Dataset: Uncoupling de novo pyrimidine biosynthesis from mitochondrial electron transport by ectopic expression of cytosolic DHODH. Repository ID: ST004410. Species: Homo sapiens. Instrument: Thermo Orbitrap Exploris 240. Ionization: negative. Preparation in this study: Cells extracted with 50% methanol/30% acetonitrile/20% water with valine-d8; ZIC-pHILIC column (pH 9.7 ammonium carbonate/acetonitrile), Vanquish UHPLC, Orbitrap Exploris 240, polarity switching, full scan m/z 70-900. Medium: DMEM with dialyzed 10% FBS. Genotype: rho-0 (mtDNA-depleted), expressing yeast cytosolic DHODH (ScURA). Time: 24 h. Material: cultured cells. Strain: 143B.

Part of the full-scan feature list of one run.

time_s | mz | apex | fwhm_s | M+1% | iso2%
531 | 199.000 | 2.7e5 | 23 | - | -
532 | 226.863 | 7.2e5 | 11 | - | -
532 | 61.000 | 4.6e5 | 15 | - | -
532 | 840.309 | 4.6e5 | 9 | - | -
532 | 156.946 | 2.9e5 | 43 | - | -
533 | 791.321 | 5.0e5 | 10 | - | -
533 | 128.035 | 3.9e5 | 14 | - | -
533 | 200.986 | 3.5e5 | 9 | - | -
534 | 178.940 | 7.9e5 | 5 | - | -
534 | 163.062 | 4.1e5 | 6 | - | -
534 | 446.819 | 2.6e5 | 16 | - | -
534 | 165.041 | 1.8e5 | 12 | - | -
535 | 276.980 | 8.4e5 | 12 | - | -
535 | 60.987 | 7.8e5 | 4 | - | -
535 | 230.991 | 7.7e5 | 10 | - | -
536 | 101.061 | 1.4e6 | 41 | - | -
536 | 356.999 | 5.0e5 | 12 | - | -
536 | 374.956 | 4.4e5 | 10 | - | -
536 | 278.975 | 2.9e5 | 10 | - | -
536 | 88.004 | 2.1e5 | 6 | - | -
536 | 157.087 | 1.9e5 | 6 | - | -
537 | 259.022 | 9.2e5 | 9 | - | -
537 | 71.014 | 7.8e5 | 10 | - | -
537 | 570.911 | 4.1e5 | 12 | - | -
537 | 668.887 | 3.6e5 | 9 | - | -
538 | 135.019 | 8.3e5 | 8 | - | -
538 | 272.934 | 6.1e5 | 18 | - | -
538 | 133.018 | 4.7e5 | 9 | - | -
538 | 72.993 | 3.4e5 | 8 | - | -
538 | 706.812 | 3.2e5 | 11 | - | -
538 | 232.990 | 2.5e5 | 13 | - | -
538 | 275.022 | 2.5e5 | 6 | - | -
539 | 472.933 | 3.0e5 | 19 | - | -
539 | 292.929 | 2.2e5 | 9 | - | -
541 | 608.836 | 6.4e5 | 24 | - | -
541 | 292.918 | 2.4e5 | 12 | - | -
541 | 78.959 | 2.2e5 | 8 | - | -
541 | 428.855 | 1.6e5 | 8 | - | -
542 | 266.968 | 7.8e5 | 14 | - | -
542 | 226.863 | 5.5e5 | 14 | - | -
542 | 189.052 | 4.3e5 | 8 | - | -
542 | 364.944 | 2.5e5 | 7 | - | -
542 | 504.011 | 1.4e5 | 7 | - | -
544 | 804.790 | 2.0e5 | 8 | - | -
545 | 60.991 | 1.3e6 | 11 | - | -
545 | 510.859 | 1.0e6 | 13 | - | -
545 | 532.841 | 8.6e5 | 4 | - | -
545 | 630.818 | 8.0e5 | 6 | - | -
545 | 198.918 | 7.1e5 | 6 | - | -
545 | 60.990 | 6.5e5 | 6 | - | -
545 | 221.060 | 6.3e5 | 7 | - | -
545 | 728.796 | 5.6e5 | 6 | - | -
545 | 434.863 | 3.5e5 | 9 | - | -
545 | 308.058 | 2.2e5 | 15 | - | -
545 | 293.009 | 1.3e5 | 6 | - | -
546 | 534.804 | 4.2e5 | 26 | - | -
546 | 370.910 | 3.0e5 | 22 | - | -
546 | 338.988 | 2.7e5 | 7 | - | -
547 | 60.986 | 5.9e5 | 10 | - | -
547 | 60.981 | 3.3e5 | 34 | - | -
547 | 392.892 | 2.2e5 | 11 | - | -
547 | 213.186 | 1.8e5 | 23 | - | -
548 | 143.071 | 2.7e5 | 18 | - | -
548 | 182.997 | 1.6e5 | 6 | - | -
549 | 289.033 | 7.3e5 | 12 | - | -
549 | 387.009 | 4.8e5 | 11 | - | -
549 | 174.947 | 1.9e5 | 16 | - | -
550 | 152.986 | 8.8e5 | 6 | - | -
551 | 269.249 | 2.8e5 | 15 | - | -
551 | 185.082 | 1.7e5 | 6 | - | -
551 | 604.968 | 2.7e5 | 11 | - | -
551 | 87.045 | 2.4e5 | 11 | - | -
551 | 282.020 | 2.3e5 | 8 | - | -
552 | 625.948 | 1.0e6 | 16 | - | -
552 | 821.903 | 1.6e5 | 8 | - | -
553 | 701.942 | 7.3e5 | 10 | - | -
553 | 723.925 | 6.6e5 | 13 | - | -
553 | 280.450 | 2.5e5 | 9 | - | -
553 | 285.271 | 2.1e5 | 16 | - | -
553 | 62.783 | 1.9e5 | 8 | - | -
553 | 85.030 | 1.8e5 | 12 | - | -
553 | 143.108 | 1.6e5 | 15 | - | -
554 | 562.906 | 4.6e5 | 13 | 55 | -
554 | 524.962 | 2.4e5 | 7 | - | -
554 | 565.961 | 1.9e5 | 9 | - | -
555 | 402.994 | 1.2e6 | 11 | - | -
555 | 516.972 | 4.3e5 | 6 | - | -
555 | 625.934 | 2.7e5 | 15 | - | -
555 | 103.999 | 2.2e5 | 16 | - | -
555 | 370.071 | 2.2e5 | 10 | - | -
555 | 213.150 | 2.0e5 | 13 | - | -
555 | 126.498 | 1.8e5 | 7 | - | -
555 | 660.884 | 1.6e5 | 8 | - | -
556 | 527.970 | 6.7e5 | 12 | - | -
556 | 195.992 | 3.2e5 | 9 | - | -
556 | 289.115 | 2.7e5 | 8 | - | -
557 | 263.475 | 1.0e6 | 12 | 19 | -
557 | 681.952 | 2.7e5 | 10 | - | -
557 | 130.087 | 2.3e5 | 31 | - | -
557 | 121.030 | 1.4e5 | 9 | - | -
